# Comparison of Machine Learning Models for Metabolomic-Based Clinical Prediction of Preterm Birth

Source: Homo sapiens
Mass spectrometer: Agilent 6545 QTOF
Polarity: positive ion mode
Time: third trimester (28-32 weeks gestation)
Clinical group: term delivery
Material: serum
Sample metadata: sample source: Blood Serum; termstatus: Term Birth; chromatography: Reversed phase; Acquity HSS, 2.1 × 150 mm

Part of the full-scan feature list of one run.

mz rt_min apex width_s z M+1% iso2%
295.189 9.30 4.6e3 4 1 17 -
388.242 9.30 4.5e3 12 - - -
753.495 9.30 3.9e3 11 - - -
279.098 9.30 2.7e3 4 1 24 -
330.226 9.30 2.5e3 4 - - -
305.207 9.30 2.4e3 5 1 22 -
313.200 9.30 2.3e3 4 1 23 -
571.354 9.30 2.1e3 13 2 53 -
91.007 9.30 1.3e3 76 - - -
199.169 9.30 1.2e3 3 - - -
569.378 9.30 9.7e2 12 - - -
358.257 9.31 9.9e2 5 - - -
748.539 9.31 1.6e3 12 1 33 -
283.129 9.31 9.8e2 4 - - -
331.224 9.32 1.4e3 7 - - -
679.458 9.33 1.5e3 8 1 38 -
385.764 9.33 1.2e3 11 - - -
431.296 9.34 6.3e3 7 1 23 -
266.639 9.34 4.7e3 5 2 24 -
547.365 9.34 1.2e3 13 2 40 -
418.243 9.34 1.1e3 5 - - -
549.341 9.34 3.2e3 13 2 50 -
379.171 9.35 1.4e3 8 1 22 -
482.322 9.35 9.9e2 6 1 30 -
331.150 9.37 7.1e3 4 1 15 -
326.195 9.37 3.4e3 4 - - -
315.191 9.37 1.7e3 6 - - -
317.207 9.37 2.1e3 6 1 18 -
704.513 9.37 2.0e3 12 1 39 -
366.229 9.37 1.3e3 13 2 41 -
524.850 9.38 2.8e3 13 2 57 -
546.863 9.38 2.0e3 13 - - -
365.171 9.38 1.0e3 4 - - -
709.469 9.39 7.8e3 10 1 29 -
415.210 9.39 3.7e3 5 1 23 -
511.286 9.39 3.4e3 4 1 24 -
453.166 9.39 1.3e3 5 1 27 -
527.328 9.40 3.7e3 12 - - -
353.229 9.40 2.4e3 4 1 39 -
527.830 9.42 2.1e3 11 2 38 -
439.262 9.42 1.4e3 5 1 27 -
439.228 9.43 5.4e3 4 1 17 -
124.087 9.43 1.2e3 42 - - -
309.204 9.43 1.1e3 5 - - -
298.200 9.44 1.5e3 6 - - -
186.185 9.44 1.4e3 4 - - -
349.197 9.44 4.9e3 5 1 21 -
291.155 9.44 2.2e3 4 1 21 -
505.314 9.45 5.5e3 13 2 47 -
329.208 9.45 4.7e3 6 - - -
304.159 9.45 2.2e3 6 - - -
660.487 9.46 2.8e3 11 - - -
367.207 9.46 2.6e3 4 1 23 -
393.187 9.46 2.8e3 5 1 22 -
485.144 9.46 1.9e3 4 1 17 -
391.187 9.46 9.7e2 3 - - -
478.291 9.47 2.7e3 3 1 26 13
281.173 9.47 1.9e3 4 1 18 -
337.161 9.47 1.4e3 4 1 24 -
325.175 9.47 1.1e3 6 - - -
502.837 9.47 3.7e3 13 2 49 -
118.122 9.48 1.2e3 44 - - -
259.129 9.48 1.1e3 4 - - -
337.103 9.49 2.4e3 3 1 19 -
387.270 9.49 2.0e3 6 1 21 -
403.207 9.49 1.2e3 13 1 23 -
483.303 9.51 6.5e3 12 2 43 -
481.326 9.51 1.9e3 13 2 38 -
268.166 9.51 1.2e3 4 - - -
405.259 9.51 1.0e3 7 1 34 -
526.292 9.51 9.8e2 4 - - -
472.311 9.51 1.0e3 11 - - -
246.184 9.51 9.9e2 4 - - -
368.114 9.52 2.6e3 4 1 19 60
317.171 9.52 2.1e3 4 1 19 -
261.183 9.52 1.6e3 7 - - -
381.199 9.52 1.3e3 4 1 22 -
346.132 9.52 2.8e3 3 1 18 52
288.633 9.52 1.8e3 4 2 46 -
502.291 9.52 1.8e3 4 1 36 -
343.223 9.52 1.1e3 12 - - -
332.137 9.52 1.1e3 3 - - -
878.550 9.53 6.2e3 2 1 41 10
610.307 9.53 1.8e3 3 1 27 -
287.632 9.53 1.3e3 4 2 30 -
627.297 9.53 1.2e3 3 - - -
539.312 9.53 1.3e3 3 2 56 -
604.290 9.53 1.1e3 5 1 33 -
280.148 9.54 3.9e3 4 2 24 -
641.923 9.54 1.0e3 12 2 68 -
504.304 9.55 6.1e3 3 - - -
140.068 9.55 3.5e3 11 - - -
260.638 9.55 1.6e3 4 2 35 -
644.401 9.55 1.4e3 10 2 58 -
283.187 9.55 1.1e3 13 - - -
590.319 9.55 1.5e3 3 1 32 -
616.461 9.56 3.2e3 11 1 29 -
450.297 9.56 1.0e3 12 - - -
568.337 9.56 2.6e3 4 1 31 12
480.824 9.57 3.9e3 13 - - -
200.200 9.57 1.3e3 5 - - -
291.646 9.57 3.5e3 4 2 38 -
357.277 9.57 3.5e3 4 1 22 -
622.418 9.57 3.0e3 10 - - -
397.182 9.57 1.1e3 4 - - -
209.153 9.57 9.7e2 4 - - -
458.811 9.58 4.5e3 10 1 19 -
373.197 9.58 6.2e3 5 1 18 -
622.388 9.59 1.8e3 12 1 34 -
461.289 9.60 7.4e3 10 2 42 -
459.313 9.60 2.2e3 10 - - -
69.994 9.60 5.0e3 99 - - -
70.991 9.60 1.9e3 76 - - -
377.192 9.60 9.9e2 5 - - -
619.910 9.61 1.5e3 11 2 69 -
622.890 9.61 1.4e3 10 2 46 -
279.156 9.62 1.8e3 5 - - -
347.181 9.62 1.8e3 4 - - -
168.578 9.63 1.4e3 4 2 21 -
245.153 9.63 4.7e3 4 1 16 -
481.275 9.63 2.9e3 3 1 23 -
445.197 9.63 1.2e3 14 1 32 -
547.284 9.64 3.1e3 3 - - -
485.309 9.64 2.6e3 5 1 29 -
597.897 9.64 1.9e3 13 2 60 -
381.199 9.64 1.7e3 3 1 24 -
347.218 9.64 1.3e3 9 1 25 -
500.273 9.65 6.6e3 3 1 20 -
258.623 9.65 3.8e3 3 2 33 -
548.276 9.65 2.5e3 3 1 28 -
335.218 9.65 2.4e3 4 1 22 -
361.232 9.65 2.3e3 4 1 19 -
313.096 9.65 1.7e3 4 - - -
282.623 9.65 1.5e3 3 2 36 -
439.234 9.65 1.4e3 3 1 25 -
503.322 9.65 1.3e3 2 - - -
899.588 9.65 1.0e3 14 - - -
600.375 9.65 2.7e3 9 2 56 -
315.192 9.65 1.4e3 5 1 24 -
367.207 9.65 1.4e3 3 1 27 -
271.136 9.65 1.3e3 5 2 25 -
311.125 9.65 1.3e3 4 - - -
475.226 9.65 1.3e3 2 1 28 -
439.276 9.66 6.5e3 7 2 40 -
425.213 9.66 6.4e3 3 1 19 -
436.798 9.66 3.7e3 8 2 51 -
448.289 9.66 3.3e3 3 1 23 -
435.197 9.66 1.1e3 11 1 33 -
572.435 9.66 2.9e3 10 - - -
578.362 9.66 2.7e3 16 2 57 -
389.228 9.66 2.6e3 5 - - -
524.273 9.67 4.5e3 3 - - -
293.150 9.67 3.1e3 2 1 17 16
270.623 9.67 2.4e3 2 - - -
373.233 9.67 2.0e3 2 1 19 -
578.392 9.67 3.0e3 10 1 17 -
334.198 9.67 1.8e3 6 - - -
627.297 9.68 2.3e3 2 - - -
878.549 9.68 1.2e3 2 1 44 -
850.607 9.68 1.1e3 11 1 48 -
972.575 9.68 1.0e3 2 - - -
855.563 9.68 2.3e3 10 1 42 -
303.646 9.68 1.5e3 5 2 37 -
530.288 9.68 1.1e3 3 2 64 -
835.979 9.69 9.8e2 4 2 84 -
548.298 9.69 3.6e3 4 2 58 -
604.290 9.69 2.9e3 6 - - -
547.296 9.69 2.7e3 4 2 47 -
287.130 9.69 2.7e3 6 - - -
558.292 9.69 2.2e3 6 - - -
619.255 9.69 1.2e3 7 1 35 -
550.302 9.70 2.1e3 4 2 44 -
807.964 9.70 1.2e3 3 2 78 -
288.633 9.71 6.3e3 6 2 41 -
798.978 9.71 5.4e3 3 2 85 -
287.632 9.71 4.0e3 6 2 29 -
289.631 9.71 2.9e3 5 2 31 -
546.794 9.71 2.2e3 4 1 57 92
483.247 9.71 1.3e3 6 1 28 -
271.658 9.71 1.2e3 6 - - -
564.306 9.71 9.8e2 7 1 44 -
280.649 9.71 2.4e3 6 - - -
294.205 9.71 1.1e3 7 - - -
810.978 9.72 2.3e3 3 2 91 -
563.311 9.72 1.9e3 5 - - -
200.200 9.72 4.3e3 5 1 15 -
607.400 9.72 1.0e3 4 - - -
813.986 9.73 3.8e3 4 2 102 -
559.295 9.73 1.8e3 5 2 38 -
560.297 9.73 1.5e3 5 2 61 -
300.632 9.73 1.9e3 5 2 34 -
299.632 9.73 1.1e3 4 - - -
563.813 9.73 1.1e3 5 - - -
255.192 9.74 3.5e3 7 - - -
563.374 9.74 1.6e3 4 1 32 -
825.985 9.74 1.4e3 4 2 93 -
104.106 9.74 7.3e3 8 1 7 -
811.537 9.74 3.6e3 10 1 36 -
634.307 9.75 1.5e3 5 1 35 -
519.348 9.76 2.8e3 4 - - -
